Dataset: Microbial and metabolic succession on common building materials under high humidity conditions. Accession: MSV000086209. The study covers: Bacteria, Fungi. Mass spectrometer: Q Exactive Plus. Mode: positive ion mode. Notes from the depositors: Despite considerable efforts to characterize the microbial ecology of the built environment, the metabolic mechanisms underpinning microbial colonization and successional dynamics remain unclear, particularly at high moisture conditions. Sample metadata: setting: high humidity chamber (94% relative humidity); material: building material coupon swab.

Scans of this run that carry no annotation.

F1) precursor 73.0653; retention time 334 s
73.065 100
55.055 78
56.050 9
53.039 6
53.416 5
56.965 5
52.993 4

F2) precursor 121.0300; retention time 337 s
84.960 100
93.070 11
121.028 6
102.970 5
56.965 4
79.055 4
104.009 3
91.055 3

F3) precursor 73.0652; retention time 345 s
73.065 100
55.055 67
56.050 12
56.965 8
70.644 8
64.127 8

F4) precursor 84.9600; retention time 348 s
56.965 100
84.960 39
67.055 13
67.017 7
57.034 7

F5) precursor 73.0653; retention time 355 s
73.065 100
55.055 84
56.050 12
56.966 9
57.328 6
50.636 6
51.498 6

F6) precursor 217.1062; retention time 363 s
69.070 100
173.081 94
217.105 85
155.070 77
111.117 58
111.044 43
176.983 25
129.070 16
89.060 16
83.049 15
101.060 12
129.054 7
130.979 7
132.995 6
131.001 5
158.973 5
55.055 5
57.070 5

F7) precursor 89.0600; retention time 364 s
61.029 100
72.045 31
56.965 11
72.081 4
89.060 3

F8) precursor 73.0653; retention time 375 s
73.065 100
55.055 44
56.050 15
64.646 10
56.965 9
51.501 8
60.546 7
50.637 7

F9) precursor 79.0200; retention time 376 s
79.022 100
56.965 74
63.998 47
61.011 9
56.267 6
59.925 6
57.759 6

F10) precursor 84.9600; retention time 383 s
56.965 100
84.960 19
67.055 12
67.017 10
57.034 7

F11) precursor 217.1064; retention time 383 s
69.070 100
217.106 80
173.080 75
155.070 74
111.117 59
111.044 43
89.060 22
176.984 14
101.060 13
129.070 12
83.049 11
132.994 9
55.055 6
57.070 6
83.086 6
199.097 5
129.054 4
67.055 4

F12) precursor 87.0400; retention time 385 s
56.965 100
70.066 48
59.050 38

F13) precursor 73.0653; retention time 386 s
73.065 100
55.055 33
71.074 13
53.419 12
68.284 11
61.479 11
55.550 10
55.435 10
53.605 10

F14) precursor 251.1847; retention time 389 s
149.023 100
59.050 20
98.984 14
120.057 8
150.027 6
214.918 5
161.097 4
84.960 3

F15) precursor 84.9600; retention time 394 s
56.965 100
84.960 36
67.017 13
67.055 13
69.034 7

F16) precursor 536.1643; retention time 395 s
299.061 100
281.051 42
149.045 33
73.047 15
344.974 12
167.056 10
422.344 9
456.542 9
444.707 9
58.941 6
62.093 6

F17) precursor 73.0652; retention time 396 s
73.065 100
55.055 86
56.050 11
51.811 7
54.574 6

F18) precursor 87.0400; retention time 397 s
56.966 100
70.066 47
59.050 18
75.904 6

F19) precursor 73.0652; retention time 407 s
73.065 100
55.055 63
56.050 17
60.262 5
70.383 5

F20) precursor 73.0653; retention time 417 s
73.065 100
55.055 65
56.050 14
64.126 8
70.515 7

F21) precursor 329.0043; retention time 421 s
98.984 100
91.055 24
149.023 13
58.066 4
86.097 4
72.081 3
91.884 3
113.930 3
82.989 3

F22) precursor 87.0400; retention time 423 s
56.965 100
70.066 55
59.050 15
50.942 5

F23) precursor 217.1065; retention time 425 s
69.070 100
173.081 78
217.106 73
155.070 72
111.117 66
111.044 44
89.060 19
176.984 11
83.050 7
101.060 6
129.070 6
55.055 5
132.994 5
131.001 5
83.086 5
199.097 4
71.086 4
130.979 4

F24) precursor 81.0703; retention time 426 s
81.070 100
79.055 71
56.901 6
53.000 5

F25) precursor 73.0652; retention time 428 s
73.065 100
55.055 79
56.050 32

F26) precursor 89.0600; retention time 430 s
61.029 100
72.045 54
56.965 13
72.081 13
89.060 4

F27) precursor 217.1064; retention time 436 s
69.070 100
155.070 99
217.105 94
173.081 85
111.117 71
111.044 52
89.060 26
149.023 19
101.060 16
129.070 16
83.049 15
176.984 13
131.001 10
73.065 7
57.071 7
149.012 7
129.055 7
199.096 7

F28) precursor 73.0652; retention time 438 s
73.065 100
55.055 54
56.050 21
55.746 12
57.641 12
69.900 11

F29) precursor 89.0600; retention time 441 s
61.029 100
72.045 67
72.081 15
56.965 11
89.060 5

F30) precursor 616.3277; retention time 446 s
268.129 100
286.139 42
371.191 41
197.092 25
240.132 7
72.081 6
215.103 5
372.195 4
58.066 4
70.066 4
110.975 4
128.070 3
232.079 3
497.274 3
122.848 3
97.960 2

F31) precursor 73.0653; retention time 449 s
73.065 100
55.055 42
56.050 17
59.475 7
70.265 6
51.126 6
55.857 5

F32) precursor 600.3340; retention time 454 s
270.144 100
249.112 97
199.107 54
355.196 45
242.149 14
250.115 12
72.081 9
271.147 8
128.070 7
356.198 6
58.066 4
171.113 3
200.111 3
147.076 2

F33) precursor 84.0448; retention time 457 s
84.045 100
56.050 6
67.017 4
56.966 2
54.953 2

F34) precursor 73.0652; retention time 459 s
73.065 100
55.055 45
56.050 12
61.020 7
66.507 6

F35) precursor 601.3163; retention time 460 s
249.111 100
270.144 51
199.107 35
250.115 18
355.195 16
242.149 7
271.147 5
72.081 4
128.070 4
58.066 3
171.113 3
219.101 2

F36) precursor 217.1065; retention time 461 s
155.070 100
217.105 84
173.081 84
69.070 75
111.044 54
111.117 51
83.049 25
89.060 16
153.091 15
101.060 12
199.097 10
135.080 6
55.055 6
129.070 6
93.070 5
81.071 5
129.055 5
176.984 5

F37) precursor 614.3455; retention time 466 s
185.098 100
186.105 24
230.095 15
181.049 10
127.032 10
60.081 7
236.121 7
167.070 5
167.142 5
229.088 5
477.277 2

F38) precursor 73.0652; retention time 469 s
73.065 100
55.055 49
56.050 15
52.367 8
54.455 8
65.972 7

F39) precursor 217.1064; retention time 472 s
155.070 100
173.081 92
217.105 90
69.070 61
111.044 46
111.117 40
153.091 21
83.050 21
199.097 15
129.070 13
101.060 12
181.086 12
89.060 12
95.086 12
129.054 11
125.096 6
107.086 6
135.081 5

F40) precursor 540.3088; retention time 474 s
185.098 100
186.105 31
230.095 21
127.032 14
236.121 9
60.081 9
229.087 5
403.241 4
167.141 3
126.024 2

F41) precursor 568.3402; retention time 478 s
185.098 100
186.106 24
127.032 16
230.095 11
236.121 9
60.082 8
229.087 4
58.066 4
167.142 3
126.025 3

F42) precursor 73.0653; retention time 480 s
73.065 100
55.055 25
56.050 16
54.128 14
51.859 13
66.211 12

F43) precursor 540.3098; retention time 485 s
185.098 100
186.106 27
230.096 19
127.032 16
60.081 5
236.121 5
145.043 3
229.089 3
425.758 3
361.024 2
224.105 2
196.127 2

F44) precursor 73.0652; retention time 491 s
73.065 100
55.055 42
56.050 25
68.975 9
67.517 8
71.231 8
62.229 8
51.504 7

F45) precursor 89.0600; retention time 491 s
72.045 100
61.029 70
72.081 20
64.011 4

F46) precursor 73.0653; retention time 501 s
73.065 100
56.050 23
55.055 19
71.003 15
62.004 14

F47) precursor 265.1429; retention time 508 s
265.140 100
219.137 98
201.127 48
203.106 42
165.055 31
159.117 27
173.132 25
131.085 24
105.070 24
191.143 23
247.060 14
163.075 14
139.039 13
177.091 12
177.127 12
107.086 12
247.097 11
247.169 11

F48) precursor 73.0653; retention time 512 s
73.065 100
55.055 15
56.050 14
51.500 7

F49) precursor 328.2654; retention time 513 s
75.027 100
98.984 65
93.037 35
304.229 23
117.073 22
283.169 15
286.217 11
167.107 7
283.133 6
107.086 6
265.159 6
95.086 4
131.085 4
275.199 3
269.190 3
133.101 3
149.096 3
123.081 3

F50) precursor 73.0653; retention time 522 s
73.065 100
55.055 22
56.050 20
52.756 9

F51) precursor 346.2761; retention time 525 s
75.027 100
304.229 63
329.173 42
286.219 41
93.037 31
117.073 22
305.231 10
201.090 8
287.222 6
301.178 6
283.169 6
230.211 4
242.229 4
76.026 4
95.086 2
260.241 2

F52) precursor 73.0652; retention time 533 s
73.065 100
56.050 18
55.055 14
55.609 14
50.125 12

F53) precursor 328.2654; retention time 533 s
75.027 100
93.037 32
98.984 30
269.189 26
117.073 20
304.230 19
299.163 13
286.219 12
311.198 12
281.153 11
251.178 9
283.168 7
223.112 7
165.055 5
282.157 5
300.168 4
145.101 4
305.232 4

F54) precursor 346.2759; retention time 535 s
75.027 100
304.229 68
286.219 43
93.037 33
117.073 24
305.232 11
287.222 7
329.173 7
230.211 5
242.229 5
76.026 4
260.239 3
283.168 2

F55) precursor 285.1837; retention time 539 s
285.183 100
131.085 97
133.101 63
157.101 41
239.179 32
183.116 23
109.101 22
117.070 22
95.086 14
147.080 14
143.086 11
145.101 11
75.026 10
267.174 10
167.070 9
163.075 8
132.089 8
121.101 7

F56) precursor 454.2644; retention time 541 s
199.107 100
270.144 80
128.071 11
271.147 8
355.197 6
242.151 5
394.772 5
171.113 5
194.121 5
186.994 5
284.748 5
88.948 4
67.055 4
59.039 4

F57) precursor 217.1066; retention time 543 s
155.070 100
217.105 96
173.081 89
69.070 51
111.044 49
111.117 31
125.096 24
83.050 20
101.060 10
97.101 10
95.086 8
107.086 8
129.070 7
199.095 7
83.086 7
85.065 6
97.065 6
143.070 6

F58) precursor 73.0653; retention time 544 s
73.065 100
56.050 20

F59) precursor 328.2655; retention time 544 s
75.027 100
98.984 35
93.037 31
117.073 22
304.229 16
187.111 13
286.219 10
283.168 6
97.065 5
305.232 4
76.026 4
213.127 3
265.159 3
269.191 3
95.086 3
242.229 3

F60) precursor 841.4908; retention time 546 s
282.180 100
197.128 44
169.133 40
355.196 15
70.066 14
270.144 12
395.264 8
191.117 8
283.184 8
239.113 8
302.149 7
199.107 7
301.164 7
242.149 6
174.091 6
257.124 6
367.269 6
171.149 5

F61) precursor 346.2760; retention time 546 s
75.027 100
304.229 66
286.219 45
203.106 42
93.037 32
117.073 24
204.110 11
305.232 10
287.223 6
230.211 5
285.184 5
227.143 4
242.229 4
299.199 4
76.026 4
267.173 3
260.240 3

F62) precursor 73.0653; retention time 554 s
73.065 100
55.055 18
56.050 16
54.986 11
54.181 10
50.767 10

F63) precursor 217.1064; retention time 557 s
155.070 100
217.105 99
173.080 80
111.044 56
69.070 49
111.117 25
101.060 9
199.097 8
125.096 8
83.050 7
89.060 6
55.055 6
129.069 6
148.812 5
67.055 4
158.032 4

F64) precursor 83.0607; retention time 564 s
56.050 100
55.055 96
83.061 48
80.024 24

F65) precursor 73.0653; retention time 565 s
73.065 100
53.415 22
52.497 20
55.055 18
56.524 17
60.633 16

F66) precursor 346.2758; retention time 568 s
75.027 100
304.229 60
286.219 41
93.037 31
117.073 22
305.232 9
287.222 5
242.229 5
230.211 4
260.239 3
76.026 3

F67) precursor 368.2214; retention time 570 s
368.220 100
216.065 50
230.080 20
258.112 14
284.127 10
244.096 4
333.240 3
273.221 3
217.068 2
69.070 1
277.177 1
109.101 1

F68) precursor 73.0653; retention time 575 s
73.065 100
55.055 21
56.050 19
56.918 15

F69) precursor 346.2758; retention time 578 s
75.027 100
286.219 49
304.229 49
117.073 22
93.037 21
287.221 10
305.231 8
230.211 5
242.229 5
76.026 3
260.241 3

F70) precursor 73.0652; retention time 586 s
73.065 100
56.050 35
68.378 24
71.246 19
61.410 19

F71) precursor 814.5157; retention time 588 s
182.117 100
200.128 41
172.133 32
100.112 26
272.149 16
140.070 7
183.121 4
399.249 4
201.131 2
154.122 2

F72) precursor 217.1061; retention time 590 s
217.105 100
155.070 78
173.080 71
111.044 46
69.070 38
111.117 28
83.050 11
101.060 9
125.096 8
89.060 6
129.054 6
129.071 5
203.944 5
55.055 5
99.891 4
123.870 4
52.058 4

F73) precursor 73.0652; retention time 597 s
73.065 100
56.050 23
62.370 18
53.515 15

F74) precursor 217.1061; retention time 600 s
217.105 100
155.070 72
173.081 62
111.044 37
69.070 34
111.117 12
89.060 8
101.060 6
77.941 5
